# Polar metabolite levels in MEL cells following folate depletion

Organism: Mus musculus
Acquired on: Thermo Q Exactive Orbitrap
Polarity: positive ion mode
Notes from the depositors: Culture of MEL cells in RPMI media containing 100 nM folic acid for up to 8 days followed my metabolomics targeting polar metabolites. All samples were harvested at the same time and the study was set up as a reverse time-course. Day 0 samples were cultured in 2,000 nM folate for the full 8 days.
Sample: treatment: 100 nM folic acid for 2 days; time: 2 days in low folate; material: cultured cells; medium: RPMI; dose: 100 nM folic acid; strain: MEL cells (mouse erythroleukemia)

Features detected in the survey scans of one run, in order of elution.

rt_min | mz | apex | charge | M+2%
5.99 | 195.037 | 2.0e5 | - | -
5.99 | 143.056 | 1.5e5 | - | -
5.99 | 200.032 | 1.4e5 | - | -
5.99 | 91.743 | 1.3e5 | - | -
5.99 | 132.061 | 1.3e5 | - | -
5.99 | 156.077 | 1.1e5 | - | -
5.99 | 314.146 | 9.5e4 | - | -
5.99 | 342.170 | 9.0e4 | - | -
5.99 | 648.461 | 8.3e4 | - | -
5.99 | 146.165 | 7.8e4 | - | -
5.99 | 570.457 | 6.9e4 | - | -
6.01 | 370.233 | 3.3e5 | - | -
6.01 | 134.106 | 2.2e5 | - | -
6.01 | 162.089 | 1.5e5 | - | -
6.01 | 127.073 | 1.4e5 | - | -
6.01 | 162.051 | 1.2e5 | - | -
6.01 | 162.007 | 9.1e4 | - | -
6.01 | 364.342 | 8.7e4 | - | -
6.01 | 425.300 | 8.3e4 | - | -
6.01 | 768.588 | 8.2e4 | - | -
6.01 | 350.192 | 7.2e4 | - | -
6.01 | 334.124 | 1.8e5 | - | -
6.03 | 173.056 | 3.6e5 | - | -
6.03 | 132.107 | 2.2e5 | - | -
6.03 | 304.150 | 1.9e5 | 1 | -
6.03 | 165.084 | 1.1e5 | - | -
6.03 | 517.421 | 9.4e4 | - | -
6.03 | 470.439 | 8.4e4 | - | -
6.03 | 522.379 | 7.6e4 | - | -
6.03 | 131.118 | 7.0e4 | - | -
6.03 | 162.145 | 6.9e4 | - | -
6.06 | 162.084 | 4.9e5 | - | -
6.06 | 137.046 | 3.9e5 | - | -
6.06 | 162.131 | 2.1e5 | - | -
6.06 | 132.143 | 1.2e5 | - | -
6.06 | 138.122 | 1.2e5 | - | -
6.06 | 228.232 | 1.0e5 | - | -
6.06 | 291.069 | 1.0e5 | - | -
6.06 | 458.275 | 9.7e4 | - | -
6.06 | 369.213 | 9.3e4 | - | -
6.06 | 198.112 | 9.1e4 | - | -
6.06 | 371.326 | 8.7e4 | - | -
6.06 | 257.152 | 8.3e4 | - | -
6.06 | 162.060 | 8.3e4 | - | -
6.06 | 336.311 | 8.2e4 | - | -
6.06 | 311.269 | 8.1e4 | - | -
6.06 | 417.245 | 7.8e4 | - | -
6.06 | 229.086 | 7.4e4 | - | -
6.06 | 117.139 | 7.3e4 | - | -
6.08 | 269.088 | 2.4e5 | - | -
6.08 | 162.064 | 1.6e5 | - | -
6.08 | 343.295 | 6.9e4 | - | -
6.10 | 280.150 | 9.3e4 | - | -
6.10 | 730.537 | 8.4e4 | - | -
6.10 | 146.027 | 7.2e4 | - | -
6.13 | 136.021 | 8.3e4 | - | -
6.13 | 211.200 | 7.2e4 | - | -
6.15 | 227.175 | 1.1e5 | - | -
6.15 | 400.207 | 7.4e4 | - | -
6.18 | 138.048 | 8.5e5 | - | -
6.18 | 162.132 | 1.1e5 | - | -
6.18 | 570.456 | 8.4e4 | - | -
6.18 | 380.166 | 7.0e4 | - | -
6.20 | 73.076 | 2.2e5 | - | -
6.20 | 112.087 | 1.9e5 | - | -
6.20 | 344.227 | 1.2e5 | - | -
6.20 | 220.118 | 1.2e5 | - | -
6.20 | 247.166 | 8.9e4 | - | -
6.20 | 680.478 | 8.7e4 | - | -
6.20 | 211.169 | 7.6e4 | - | -
6.20 | 245.149 | 7.5e4 | - | -
6.20 | 258.108 | 7.4e4 | - | -
6.22 | 250.051 | 7.0e4 | - | -
6.25 | 295.023 | 8.5e4 | - | -
6.27 | 150.052 | 1.0e5 | - | -
6.27 | 207.124 | 7.7e4 | - | -
6.29 | 185.165 | 1.9e5 | - | -
6.29 | 165.113 | 1.0e5 | - | -
6.29 | 240.142 | 7.9e4 | - | -
6.29 | 136.022 | 6.9e4 | - | -
6.32 | 210.061 | 5.8e5 | - | -
6.32 | 218.113 | 3.7e5 | - | -
6.32 | 207.061 | 3.4e5 | - | -
6.32 | 150.064 | 1.2e5 | - | -
6.32 | 162.112 | 1.1e5 | - | -
6.32 | 238.092 | 7.7e4 | - | -
6.32 | 146.060 | 7.7e4 | - | -
6.32 | 215.016 | 7.6e4 | - | -
6.34 | 203.102 | 1.6e5 | - | -
6.34 | 150.052 | 1.3e5 | - | -
6.34 | 215.131 | 1.3e5 | - | -
6.34 | 155.075 | 1.2e5 | - | -
6.34 | 332.163 | 1.2e5 | - | -
6.34 | 156.065 | 1.0e5 | - | -
6.34 | 166.053 | 8.1e4 | - | -
6.34 | 286.212 | 7.5e4 | - | -
6.34 | 195.038 | 7.5e4 | - | -
6.34 | 236.998 | 6.9e4 | - | -
6.37 | 234.982 | 1.5e5 | - | -
6.37 | 140.044 | 1.2e5 | - | -
